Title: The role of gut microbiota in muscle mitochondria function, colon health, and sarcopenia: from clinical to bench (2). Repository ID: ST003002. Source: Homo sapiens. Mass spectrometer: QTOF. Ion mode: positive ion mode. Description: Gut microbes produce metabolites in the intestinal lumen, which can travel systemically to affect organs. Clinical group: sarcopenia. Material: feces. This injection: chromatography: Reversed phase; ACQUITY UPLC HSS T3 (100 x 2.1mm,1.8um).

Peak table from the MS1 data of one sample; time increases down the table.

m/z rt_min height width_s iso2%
251.0 3.36 4.1e2 2 -
138.1 3.37 8.6e2 3 -
346.2 3.37 6.5e2 5 -
332.2 3.37 6.3e2 3 -
293.1 3.37 5.1e2 4 -
211.1 3.37 4.0e2 3 -
94.0 3.38 4.4e2 79 -
131.9 3.38 4.3e2 7 -
267.1 3.39 8.9e2 3 -
81.0 3.39 5.5e2 12 -
497.2 3.39 5.4e2 2 -
241.1 3.39 3.3e2 2 -
127.0 3.39 2.7e2 4 -
211.1 3.40 4.5e2 17 -
316.2 3.41 2.9e2 7 -
281.1 3.41 7.3e2 6 -
374.2 3.41 5.2e2 6 -
69.0 3.41 3.6e2 3 -
213.0 3.42 6.2e2 2 -
171.1 3.42 6.1e2 4 -
302.2 3.42 3.9e2 3 -
175.0 3.43 5.6e2 7 -
239.1 3.43 5.2e2 14 -
269.1 3.43 4.9e2 6 -
195.1 3.43 2.9e2 7 -
251.1 3.44 4.6e2 6 -
167.1 3.45 9.7e2 7 -
577.2 3.45 8.5e2 3 -
241.1 3.45 4.7e2 7 -
127.1 3.45 3.2e2 3 -
232.2 3.46 1.1e3 3 -
254.1 3.46 7.9e2 2 -
214.1 3.46 6.4e2 3 -
291.1 3.46 4.2e2 4 -
181.1 3.46 3.3e2 9 -
136.9 3.46 3.3e2 10 -
285.1 3.46 3.1e2 5 -
130.2 3.46 3.0e2 5 -
156.1 3.46 3.0e2 4 -
193.1 3.46 2.6e2 5 -
